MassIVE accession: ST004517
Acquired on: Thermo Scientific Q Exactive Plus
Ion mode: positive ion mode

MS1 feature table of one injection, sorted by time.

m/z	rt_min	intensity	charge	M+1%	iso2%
651.1064	12.28	5.7e5	-	-	-
640.1002	12.28	5.4e5	-	-	-
651.3578	12.28	5.4e5	-	-	-
424.2901	12.28	5.2e5	-	-	-
661.8619	12.28	4.8e5	2	88	-
773.7433	12.29	9.2e5	3	117	-
788.4180	12.29	8.7e5	3	114	-
803.0938	12.29	7.9e5	3	94	-
817.7693	12.29	6.2e5	3	118	-
618.3369	12.29	5.3e5	-	-	-
629.0929	12.29	4.8e5	-	-	-
596.0736	12.29	4.8e5	-	-	-
607.0797	12.29	4.6e5	-	-	-
744.3925	12.30	1.1e6	3	101	-
729.7172	12.30	1.1e6	3	114	-
409.1615	12.30	1.0e6	-	-	-
172.1694	12.30	9.8e5	-	-	-
759.0680	12.30	8.5e5	3	114	-
105.0697	12.30	4.4e5	-	-	-
399.3252	12.32	1.6e6	1	28	-
700.3662	12.32	1.6e6	3	109	-
685.6911	12.32	1.4e6	3	111	-
302.2686	12.32	1.3e6	-	-	-
715.0417	12.32	1.1e6	3	121	-
401.3410	12.32	1.0e6	1	27	-
332.3154	12.32	9.4e5	-	-	-
383.3304	12.32	8.2e5	-	-	-
419.3515	12.32	6.9e5	-	-	-
258.2790	12.32	6.4e5	-	-	-
749.3862	12.32	5.7e5	-	-	-
244.2633	12.33	1.6e6	-	-	-
671.0161	12.33	1.4e6	3	101	-
541.3933	12.33	1.4e6	1	27	-
656.3407	12.33	1.3e6	3	109	-
931.4676	12.33	8.6e5	2	91	-
572.3994	12.33	7.0e5	1	41	57
304.2842	12.33	6.9e5	-	-	-
953.4806	12.33	6.2e5	2	104	-
705.0264	12.33	5.7e5	3	106	-
734.7110	12.33	5.3e5	-	-	-
602.4464	12.33	4.6e5	-	-	-
719.7018	12.33	4.4e5	3	175	-
975.4935	12.33	4.3e5	2	116	-
470.3317	12.34	3.6e6	1	24	5
887.4416	12.34	1.1e6	2	100	-
641.6655	12.34	1.1e6	3	85	-
399.1069	12.34	1.0e6	-	-	-
453.3053	12.34	9.9e5	1	25	-
909.4553	12.34	8.4e5	2	94	-
249.1484	12.34	8.1e5	-	-	-
568.1442	12.34	7.9e5	-	-	-
193.0492	12.34	7.8e5	-	-	-
626.9905	12.34	7.4e5	3	123	-
617.3305	12.34	6.7e5	-	-	-
486.3445	12.34	6.1e5	2	53	-
464.3316	12.34	5.8e5	2	49	-
551.1174	12.34	5.8e5	-	-	-
442.3185	12.34	5.8e5	2	42	-
508.3575	12.34	5.6e5	2	58	-
675.6757	12.34	5.0e5	3	104	-
530.3707	12.34	4.9e5	-	-	-
649.2666	12.34	4.8e5	-	-	-
298.1780	12.34	4.3e5	-	-	-
821.4027	12.36	1.7e6	2	85	-
843.4155	12.36	1.5e6	2	80	-
865.4287	12.36	1.2e6	2	84	-
597.9736	12.36	6.9e5	-	-	-
563.3756	12.36	5.0e5	-	-	-
755.3632	12.37	2.6e6	2	75	-
777.3762	12.37	2.2e6	2	79	-
799.3893	12.37	1.9e6	2	88	-
346.6586	12.37	1.3e6	-	-	-
180.1016	12.37	1.2e6	-	-	-
299.1856	12.37	8.6e5	-	-	-
582.9640	12.37	8.4e5	-	-	-
553.6126	12.37	6.8e5	-	-	-
850.4049	12.37	6.1e5	2	80	-
631.9837	12.37	5.3e5	-	-	-
872.9201	12.37	4.6e5	-	-	-
733.3500	12.38	3.1e6	2	69	-
711.3370	12.38	3.0e6	2	76	-
651.2834	12.38	2.1e6	1	39	-
619.3455	12.38	2.1e6	1	30	-
806.3787	12.38	7.7e5	2	82	-
784.3658	12.38	7.4e5	2	90	-
214.2527	12.38	6.4e5	-	-	-
828.3925	12.38	6.0e5	2	71	-
702.8237	12.38	5.5e5	-	-	-
694.3103	12.38	4.8e5	-	-	-
768.8631	12.38	4.6e5	-	-	-
612.1700	12.40	3.7e6	1	35	-
357.2783	12.40	3.3e6	1	27	-
689.3240	12.40	3.0e6	2	71	-
667.3110	12.40	2.9e6	2	65	-
645.2981	12.40	2.8e6	2	66	-
375.2889	12.40	1.7e6	1	25	-
577.1328	12.40	1.2e6	-	-	-
740.3394	12.40	1.0e6	2	60	-
149.0231	12.40	9.2e5	-	-	-
593.3323	12.40	8.7e5	-	-	-
